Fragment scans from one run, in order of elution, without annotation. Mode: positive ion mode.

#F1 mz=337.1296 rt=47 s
113.0342 32
118.0650 30
120.0827 33
132.0807 45
188.0706 100
189.1233 30
205.0983 32
215.1056 36
256.0335 34
330.8486 32

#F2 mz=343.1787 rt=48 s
91.0562 6
105.0334 56
146.0599 6
163.0750 100
164.0796 9
183.0992 21
184.1026 6
203.0642 6
208.0698 6
233.0849 6

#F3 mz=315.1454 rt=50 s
91.0619 5
105.0339 34
121.1022 5
149.0596 100
150.0621 16
157.1176 6
247.0224 5
261.1653 5
270.0661 5
295.1303 5

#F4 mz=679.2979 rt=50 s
293.1083 4
337.1047 53
338.1095 13
340.1093 5
348.0717 5
365.1363 100
366.1390 38
367.1376 7
368.1230 4
517.5833 5

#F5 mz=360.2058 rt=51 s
91.0523 4
105.0329 54
110.0610 3
163.0755 100
164.0797 14
165.0773 5
207.0700 3
214.1533 3
295.8410 4
301.1169 3

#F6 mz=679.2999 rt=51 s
188.0750 6
337.1059 63
338.1051 31
339.1089 7
365.1347 100
366.1392 35
367.1461 12
388.9159 6
413.0636 5
485.0726 5

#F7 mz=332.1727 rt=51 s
105.0334 32
132.0808 3
137.0601 4
144.1104 3
149.0596 100
150.0642 11
197.0771 6
261.1202 3
295.1950 4
316.1490 3

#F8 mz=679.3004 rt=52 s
157.0925 4
209.1235 3
230.1165 3
337.1045 61
338.1094 12
339.1120 6
365.1365 100
366.1372 25
419.1225 3
586.0121 4

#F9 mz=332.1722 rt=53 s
105.0334 26
106.0394 6
135.9613 4
142.9385 4
149.0599 100
150.0631 17
215.1418 4
218.0638 4
223.0983 4
307.9658 4

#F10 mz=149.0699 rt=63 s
95.0488 29
102.0504 28
105.0314 100
105.0690 34
106.0363 70
118.0669 26
121.0254 26
129.0479 25
132.0088 39

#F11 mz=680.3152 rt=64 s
143.1120 4
282.9885 4
298.0470 4
337.1044 53
338.1101 12
339.1027 7
365.1354 100
366.1380 22
367.1473 5
623.3146 4

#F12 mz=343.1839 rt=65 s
105.0331 51
106.0376 7
144.9947 5
163.0755 100
164.0799 25
183.0989 13
184.1055 7
231.1731 5
271.2126 5
310.1850 5

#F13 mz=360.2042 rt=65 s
105.0339 34
106.0371 6
115.0533 3
146.0620 4
146.9621 4
163.0755 100
164.0779 12
221.1218 3
231.1308 4
236.0656 4

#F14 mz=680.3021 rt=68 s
215.0182 3
292.0709 3
292.9618 3
337.1047 44
338.1091 13
365.1357 100
366.1390 24
367.1361 3
369.1075 3
563.0812 3

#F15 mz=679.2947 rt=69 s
159.0247 4
337.1040 72
338.1026 20
351.0676 5
365.0014 4
365.1361 100
365.1835 6
366.1412 27
368.8822 4
422.0992 6

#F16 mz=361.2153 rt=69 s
94.0996 4
105.0340 29
106.0350 6
163.0755 100
164.0790 18
188.0692 3
230.1256 4
231.1013 4
284.3283 4
291.0830 4

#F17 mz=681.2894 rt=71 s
163.0767 4
188.0749 5
283.0590 5
337.1041 57
338.1105 10
339.1124 5
365.1361 100
366.1367 31
493.0172 4
534.2562 4

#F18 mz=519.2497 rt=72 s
118.0677 13
142.0652 11
144.0809 16
146.0587 38
188.0697 44
205.0973 100
206.0984 12
319.0474 12
337.1052 16
365.1392 18

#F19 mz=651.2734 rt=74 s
181.9875 5
205.0915 5
257.0337 6
337.1036 100
338.1095 33
339.1133 11
425.1725 5
439.0087 5
537.0635 6
593.0265 5

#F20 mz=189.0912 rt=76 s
115.0535 30
116.0570 14
117.0580 17
118.0653 27
119.0688 10
141.0558 10
142.0628 9
143.0727 16
144.0822 23
146.0597 100

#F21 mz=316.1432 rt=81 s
105.0334 37
149.0600 100
150.0659 15
155.0311 5
157.0876 11
173.1290 4
179.0038 5
186.1061 5
198.1335 4
201.0209 5

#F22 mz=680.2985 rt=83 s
163.0768 5
337.1043 66
338.1055 9
341.1549 5
365.1363 100
366.1386 25
444.0887 5
451.0837 4
637.3448 5
643.3486 4

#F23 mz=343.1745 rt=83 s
105.0332 39
106.0379 5
123.0418 3
163.0758 100
164.0781 12
165.0810 5
181.0826 6
183.1001 13
184.1010 2
197.1022 3

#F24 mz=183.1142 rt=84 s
97.9686 100
118.0476 49
123.0771 49
125.0604 84
128.9510 51
135.9428 53
141.9560 98
159.9705 76
165.0877 71
173.9828 61

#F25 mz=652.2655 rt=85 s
337.1033 100
338.1082 32
339.1075 9
358.6931 5
365.1291 11
443.1382 5
449.9697 6
451.0331 5
510.7440 5
601.0859 5

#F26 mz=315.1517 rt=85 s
105.0331 20
143.1169 6
147.0105 6
149.0593 100
150.0615 21
151.0656 13
173.0871 5
185.0201 6
291.0423 5
311.0509 5

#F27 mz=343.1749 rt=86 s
105.0330 42
106.0376 6
114.0851 4
163.0750 100
164.0773 11
183.0968 22
215.1349 4
235.0589 3
265.0123 4
305.1600 4

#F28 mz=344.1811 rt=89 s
105.0331 39
106.0378 14
149.0690 5
155.0038 4
163.0754 100
164.0788 20
181.0827 5
183.0993 10
185.0810 8
235.1564 5

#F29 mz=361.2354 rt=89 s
105.0332 23
106.0447 6
123.0440 5
136.0843 5
163.0756 100
164.0787 21
181.0527 5
230.1172 9
257.1005 6
322.0552 5

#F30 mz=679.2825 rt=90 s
292.9856 6
337.1038 57
338.1065 16
353.1194 5
365.1368 100
366.1374 32
370.9854 5
381.1136 6
427.1836 6
547.0292 6

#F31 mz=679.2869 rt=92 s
164.0843 4
261.1427 4
337.1044 73
338.1060 24
339.1163 5
365.1349 100
366.1382 20
367.1392 6
450.7460 5
470.1349 4

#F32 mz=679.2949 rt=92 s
105.0346 3
135.0773 2
150.0660 2
336.8428 2
337.1044 41
338.1073 12
356.9031 2
365.1356 100
366.1390 17
367.1459 10

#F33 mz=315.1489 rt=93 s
105.0348 23
106.0374 6
112.9625 6
135.0149 7
149.0595 100
150.0633 24
170.0663 6
181.0875 9
273.0607 6
313.1093 7

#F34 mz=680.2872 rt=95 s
295.2191 4
304.1886 4
316.9062 6
337.1052 50
338.1106 25
365.1357 100
366.1375 24
367.1333 9
427.1181 4
524.1354 5

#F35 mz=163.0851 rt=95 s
101.9362 15
101.9623 14
105.0333 100
105.1304 15
106.0364 28
125.9851 31
136.9974 19
143.9602 14
145.0596 15
159.0649 17

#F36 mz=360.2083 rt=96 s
105.0334 33
106.0386 2
118.0735 2
140.0455 2
163.0752 100
164.0776 12
206.0927 2
207.1501 2
221.1220 2
257.1133 2

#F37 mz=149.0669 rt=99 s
105.0331 100
113.0596 27
121.0278 34
125.0368 31
128.0224 51
128.9487 27
128.9667 28
130.0120 63
132.0046 45
140.0439 39

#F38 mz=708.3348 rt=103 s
163.0792 7
197.0184 7
201.0349 7
326.9941 7
328.1636 7
365.1367 100
365.2055 7
366.1365 37
367.1391 12
521.1486 8

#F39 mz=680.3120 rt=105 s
136.9299 4
163.0743 5
195.0838 5
321.0713 5
337.1032 59
338.1074 21
365.1360 100
366.1385 24
425.0660 5
532.5302 5

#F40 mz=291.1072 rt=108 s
123.0436 45
124.0492 9
139.0392 100
147.0430 13
165.0501 25
188.0672 15
207.0670 11
249.0768 12
273.0721 12
281.1523 9

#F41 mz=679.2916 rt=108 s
337.1058 50
338.1065 7
365.1349 100
366.1392 24
367.1448 6
473.0319 3
506.1666 2
521.0716 3
533.3791 3
579.3079 3

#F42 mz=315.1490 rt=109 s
92.0587 5
105.0351 31
149.0592 100
150.0633 13
153.1505 5
192.9625 5
214.1388 6
253.0679 6
265.1614 6
268.0669 6

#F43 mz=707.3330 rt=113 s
122.0339 5
163.0794 5
295.1406 6
329.0902 5
337.1021 5
365.1360 100
366.1384 21
367.1437 14
442.1847 5
501.1651 5

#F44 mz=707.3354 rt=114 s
105.0325 5
297.1352 6
365.1356 100
366.1397 37
367.1430 13
393.1740 6
489.1405 6
537.7551 6
556.0036 6
704.9860 6

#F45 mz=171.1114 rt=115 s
95.0509 26
110.0962 22
111.0067 50
125.0970 28
138.0430 21
139.0740 21
141.0548 100
143.0600 31
155.1061 33
169.0480 72

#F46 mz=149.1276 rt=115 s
103.0412 28
105.0339 100
106.0375 54
123.0804 32
127.9888 28
129.0979 37
132.0026 24
138.0443 33

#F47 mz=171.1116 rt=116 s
90.9026 22
124.0452 22
126.0309 34
127.0750 22
141.0546 99
142.0640 24
150.0177 24
157.9961 22
159.0700 29
169.0512 100

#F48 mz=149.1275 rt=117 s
98.9761 21
105.0343 100
113.9642 18
117.0948 29
121.0650 18
123.0424 17
124.9880 18
127.0525 18

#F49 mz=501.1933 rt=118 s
137.0621 100
185.0796 73
186.0818 44
281.0959 44
329.9817 46
373.1602 42
434.2065 46
470.7648 56
498.1502 66
499.2620 58

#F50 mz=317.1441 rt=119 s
105.0329 25
149.0601 82
150.0621 15
171.0992 100
172.1014 15
178.0610 12
194.0596 11
227.0943 17
235.1048 12
251.0916 14

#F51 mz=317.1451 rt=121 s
105.0346 44
149.0595 98
150.0603 25
171.0993 100
173.1291 11
194.0593 12
197.0812 21
210.0844 18
263.0852 12
264.0942 13

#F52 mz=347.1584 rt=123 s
110.0381 13
125.0593 13
139.0383 17
153.0569 15
154.0631 9
164.0786 10
167.0900 8
185.0815 100
186.0846 13
186.1311 15

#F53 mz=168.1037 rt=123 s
109.0269 17
111.0084 28
119.0565 14
125.0600 16
131.1119 19
141.0551 26
149.1167 100
150.1279 16
151.0750 18
166.0815 13

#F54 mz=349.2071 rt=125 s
110.0388 12
125.0589 19
153.0533 14
154.0635 8
155.0337 6
170.0581 9
185.0800 100
186.0848 16
187.0841 6
347.1416 9

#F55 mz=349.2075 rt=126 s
110.0367 7
125.0604 11
139.0385 6
153.0545 20
154.0618 10
185.0810 100
186.0837 17
187.0822 6
211.0717 7
254.0908 6

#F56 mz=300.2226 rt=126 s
133.0851 36
137.0595 64
177.1112 15
195.1239 20
197.1304 13
259.0677 15
281.1361 13
283.1740 100
284.1797 13
285.1138 12

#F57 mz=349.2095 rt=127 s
125.0606 12
139.0401 13
143.1185 6
153.0540 18
154.0607 8
170.0567 6
185.0808 100
186.0840 27
211.0792 6
221.0454 9

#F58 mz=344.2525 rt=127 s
105.0336 48
133.0851 24
139.0369 26
153.0564 11
163.0755 100
164.0775 10
177.1143 14
185.0811 75
193.0482 11
327.2025 26

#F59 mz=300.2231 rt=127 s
122.0350 19
133.0858 39
137.0593 100
177.0529 10
177.1086 15
195.1239 9
257.2485 15
277.0738 11
283.1763 55
284.1771 14

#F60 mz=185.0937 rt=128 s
97.9690 14
125.0601 40
141.0902 16
141.9592 14
153.0546 100
154.0623 32
155.0621 15
165.0890 17
169.0867 22
170.0601 27

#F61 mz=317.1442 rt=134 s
105.0336 27
149.0593 100
185.0823 15
194.0555 28
195.0624 18
197.0813 24
209.0803 25
227.0910 30
263.0919 18
281.1051 18

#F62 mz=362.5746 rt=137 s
105.0348 16
129.1008 12
143.1179 26
163.0753 100
164.0787 21
171.1136 15
186.1233 15
305.1603 10
343.1519 15
356.1712 9

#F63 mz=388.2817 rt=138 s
95.0866 15
129.0979 15
131.0717 16
133.0870 49
177.1099 41
207.1373 48
221.1398 24
265.1631 16
371.2269 100
372.2292 17

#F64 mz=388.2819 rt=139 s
129.1028 7
133.0864 54
134.0871 9
149.0961 7
177.1120 26
207.1384 33
208.1398 7
221.1381 16
371.2284 100
372.2301 22

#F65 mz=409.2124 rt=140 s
123.0441 57
199.0668 57
201.1311 52
251.1267 57
252.1296 57
268.0841 80
278.1603 100
299.1367 57
314.1199 54
407.1851 59

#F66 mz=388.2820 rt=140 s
133.0862 35
149.0948 6
177.1123 32
207.1359 20
208.1401 7
221.1389 7
265.1620 8
327.2048 8
371.2281 100
372.2317 21

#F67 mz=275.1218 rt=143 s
129.0695 11
130.0640 12
159.0925 30
168.0732 13
184.0750 15
202.0859 100
223.1334 12
240.0609 12
258.0739 25
258.1157 11

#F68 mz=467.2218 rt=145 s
124.0415 90
137.0859 86
209.0854 97
233.0486 83
267.0719 90
288.1633 86
292.0713 100
354.7020 97
439.1258 83
457.2789 83

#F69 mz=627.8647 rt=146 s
110.0704 52
221.0785 41
229.1199 57
253.0927 44
283.1535 78
365.1368 64
369.1898 50
390.2278 45
480.2230 100
579.2834 40

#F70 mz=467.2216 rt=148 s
115.0727 45
153.1269 64
173.9907 47
184.0478 56
267.1334 44
277.0868 44
283.1529 100
313.6617 47
420.2061 49
456.7429 56

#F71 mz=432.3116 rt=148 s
133.0858 26
177.1116 20
221.1367 8
265.1624 4
283.1798 6
327.2007 4
371.2299 10
415.2543 100
416.2561 21
417.2590 8

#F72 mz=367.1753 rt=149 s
121.0386 4
139.0529 2
139.0733 2
140.9939 2
207.0616 2
243.1015 6
349.1362 23
350.1396 5
351.1414 3
365.1368 100

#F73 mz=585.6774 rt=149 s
110.0721 85
126.0528 71
129.1027 92
144.0659 81
187.1094 99
199.0726 75
203.0651 72
217.0851 96
253.0935 100
337.1048 77

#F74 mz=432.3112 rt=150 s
133.0872 19
177.1122 19
221.1376 8
265.1604 7
283.1758 4
327.2039 8
371.2245 6
415.2526 100
416.2561 16
417.2570 7

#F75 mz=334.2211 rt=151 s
105.0333 22
149.0592 78
150.0636 27
160.1342 100
173.1291 25
175.0706 42
215.1248 20
247.1655 73
316.1898 19
334.2213 60

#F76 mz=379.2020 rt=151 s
147.0419 57
243.1194 57
250.0753 66
253.0775 64
288.1665 70
294.1190 57
361.7763 66
363.1478 61
363.2096 89
377.1815 100

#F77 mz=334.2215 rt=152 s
105.0335 12
147.0747 17
149.0598 100
150.0622 11
160.1340 76
175.0717 15
215.1292 14
247.1654 26
316.1871 15
334.2177 16

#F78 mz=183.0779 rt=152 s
95.0482 26
97.9673 21
107.0101 13
123.0443 100
124.0483 19
125.0224 16
125.0614 13
140.0476 23
155.0697 31
156.0737 15

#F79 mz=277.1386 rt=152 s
103.0521 9
120.0802 100
121.0845 8
166.0856 76
196.0932 6
213.1566 6
231.1128 54
232.1170 12
241.1462 10
267.1530 6

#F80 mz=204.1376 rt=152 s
102.0888 9
132.1044 14
142.9053 9
145.0644 17
150.1050 10
153.0251 10
156.1745 9
158.1172 100
159.1197 16
161.0672 11

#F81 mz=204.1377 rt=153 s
119.0869 6
132.0992 24
143.1068 15
147.0371 6
158.1171 100
159.1211 21
160.0645 7
166.0252 7
169.1109 6
202.1785 10

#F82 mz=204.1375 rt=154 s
125.0904 3
132.1017 10
141.0902 5
143.1070 16
144.1113 4
158.1176 100
159.1187 10
165.0887 3
194.1078 3
202.1809 6

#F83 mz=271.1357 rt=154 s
123.0442 50
123.0795 76
136.9952 48
167.0130 48
187.0079 58
213.1104 76
229.0716 50
247.0247 100
255.1311 58
265.0283 50

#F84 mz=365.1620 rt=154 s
160.1376 14
215.0536 13
234.1245 68
235.1253 21
260.0839 13
322.1378 13
323.9996 14
345.1432 37
363.1519 21
363.1995 100

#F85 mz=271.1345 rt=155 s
128.9692 47
131.0867 47
135.0797 40
171.0141 49
182.0735 44
217.1286 44
229.0170 68
247.0231 100
265.0345 72
267.0817 44

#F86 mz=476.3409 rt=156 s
133.0866 18
177.1125 16
221.1390 6
265.1646 7
371.2298 9
415.2515 4
441.2652 4
459.2805 100
460.2838 21
461.2790 4

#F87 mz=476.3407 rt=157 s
133.0863 20
177.1128 14
221.1381 8
265.1658 7
309.1886 4
371.2282 4
415.2555 8
459.2797 100
460.2825 16
461.2858 5

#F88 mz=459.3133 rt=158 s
133.0854 93
134.0891 24
177.1119 100
178.1178 12
221.1366 28
265.1612 20
283.1758 15
327.2029 18
353.2055 12
415.2570 16

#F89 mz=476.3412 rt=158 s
133.0863 22
134.0890 4
177.1123 20
221.1386 9
265.1660 7
309.1929 4
371.2274 5
459.2803 100
460.2837 21
461.2847 4

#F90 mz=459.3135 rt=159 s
131.0719 11
133.0864 100
177.1116 67
221.1375 27
239.1477 13
240.0916 13
309.1882 10
327.2003 13
371.2253 16
415.2561 14

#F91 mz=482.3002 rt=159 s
141.0740 8
167.0719 10
207.1023 10
239.0907 8
247.0786 8
265.1393 11
267.1563 100
268.1571 8
329.1032 8
479.5363 8

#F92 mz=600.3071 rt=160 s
129.0702 6
131.0848 11
189.0918 13
199.0688 6
219.0965 13
249.1125 100
250.1148 11
267.1202 36
268.1265 13
353.1832 6

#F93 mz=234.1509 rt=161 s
111.0427 15
129.0541 6
155.0702 13
156.0751 4
173.0817 21
189.0890 6
199.0981 7
202.0541 4
217.1074 100
218.1121 10

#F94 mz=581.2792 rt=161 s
115.0541 7
203.0472 6
239.0845 12
267.1623 8
337.1066 8
365.1360 100
366.1406 28
367.1472 8
368.1534 6
581.2762 14

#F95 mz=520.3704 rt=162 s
133.0860 23
177.1125 19
219.1017 11
221.1402 14
265.1638 7
353.2173 7
415.2582 5
503.3059 100
504.3094 23
505.3065 6

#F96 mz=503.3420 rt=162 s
133.0864 100
177.1105 56
221.1361 47
239.0887 16
265.1633 22
309.1894 16
353.2183 15
415.2536 20
459.2761 35
495.2805 12

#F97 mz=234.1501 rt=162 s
105.0346 9
111.0448 9
129.0549 7
155.0674 8
173.0809 42
174.0835 10
199.0989 23
215.0912 7
217.1066 100
218.1105 15

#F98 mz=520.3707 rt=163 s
133.0852 27
177.1136 17
219.1027 5
221.1392 9
265.1643 7
353.2181 5
459.2791 7
503.3052 100
504.3087 26
505.3077 12

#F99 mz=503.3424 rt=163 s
133.0864 100
175.0981 20
177.1129 85
221.1390 33
265.1636 23
266.1713 14
267.1608 13
309.1970 16
371.2328 15
459.2784 20

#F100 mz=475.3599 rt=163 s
113.1104 87
123.0486 81
185.1725 81
260.0611 84
270.1477 81
305.1532 97
357.1961 81
386.1254 94
420.1247 90
467.2383 100

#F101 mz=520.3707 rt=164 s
133.0863 21
177.1129 17
221.1387 6
265.1621 4
309.1898 4
353.2155 4
459.2765 5
503.3066 100
504.3084 26
505.3123 7

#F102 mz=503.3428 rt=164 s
131.0693 11
133.0857 95
134.0892 11
177.1113 100
221.1379 37
283.1792 13
309.1895 17
327.2005 15
371.2275 11
459.2847 20

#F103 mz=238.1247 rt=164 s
103.0533 12
104.0574 8
107.0862 6
120.0809 100
121.0830 8
166.0860 6
167.0901 6
192.1013 39
193.1045 19
219.1041 6

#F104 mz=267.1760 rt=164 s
91.0524 22
95.0916 22
108.0760 21
110.0652 24
153.0919 30
173.0924 28
175.1203 26
247.1045 22
265.1081 65
265.1399 100

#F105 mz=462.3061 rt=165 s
103.0197 13
147.0472 80
149.0476 11
189.0968 12
191.0735 59
235.0998 23
279.1273 14
367.1807 16
409.2244 100
410.2292 22

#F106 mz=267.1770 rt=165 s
120.0818 45
123.0771 53
158.0735 36
161.0924 37
208.1013 46
247.1286 51
249.1127 75
265.0721 37
265.1046 85
265.1421 100

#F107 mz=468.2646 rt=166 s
153.1259 90
180.0002 84
180.0428 87
197.0864 90
263.1256 87
269.1715 87
449.1309 100
452.1689 87
459.8543 87
462.6597 97

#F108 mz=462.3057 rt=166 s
103.0229 11
145.0691 15
147.0477 31
181.0508 28
191.0763 17
235.1010 14
279.1256 15
367.1791 18
409.2272 100
410.2291 25

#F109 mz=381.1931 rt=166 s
121.0394 27
181.0502 19
197.0614 18
207.0648 35
239.0860 16
319.1669 23
333.1346 14
363.1562 100
364.1604 28
379.2196 21

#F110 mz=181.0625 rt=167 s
95.0154 61
95.0470 53
97.0677 41
110.0330 34
123.0824 40
123.1147 36
137.0765 34
137.0971 50
153.0520 100
179.0943 34

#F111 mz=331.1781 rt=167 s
105.0333 18
137.0594 16
149.0603 100
150.0600 17
151.0764 23
165.0939 15
255.1020 20
285.1114 16
287.1289 26
313.1384 17

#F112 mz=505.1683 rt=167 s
140.0440 46
181.0462 64
213.1886 49
268.0084 46
311.1362 62
373.1064 46
457.7805 54
467.2917 52
471.6754 52
502.1248 100

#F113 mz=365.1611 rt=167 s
106.0368 30
127.0369 28
167.0687 80
192.0770 25
218.1282 23
236.1418 100
243.1053 20
277.0637 20
333.1363 26
363.1903 22

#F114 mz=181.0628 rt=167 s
91.0517 31
95.0141 83
97.9662 35
108.0196 63
123.0108 51
125.0576 61
153.0560 100
162.0882 31
171.0658 57
179.1077 45

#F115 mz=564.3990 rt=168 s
133.0841 34
177.1123 23
221.1394 6
265.1647 7
309.1898 5
337.1031 7
503.3175 9
547.3322 100
548.3343 22
549.3366 9

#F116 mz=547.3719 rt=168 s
133.0863 87
134.0903 18
177.1112 100
178.1159 19
221.1422 36
265.1637 25
309.1909 20
353.2133 18
398.2456 25
545.1987 41

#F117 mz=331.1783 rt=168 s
105.0326 32
149.0595 100
151.0739 13
161.0546 10
163.0755 11
215.0242 11
255.1049 15
281.1158 13
287.1275 32
313.1379 13

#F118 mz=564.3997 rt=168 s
133.0863 22
177.1119 20
221.1380 7
265.1631 6
309.1895 4
353.2162 3
441.2665 3
547.3326 100
548.3348 23
549.3359 9

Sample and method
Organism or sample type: Homo sapiens
Mass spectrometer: maXis
Material: skin swab
Data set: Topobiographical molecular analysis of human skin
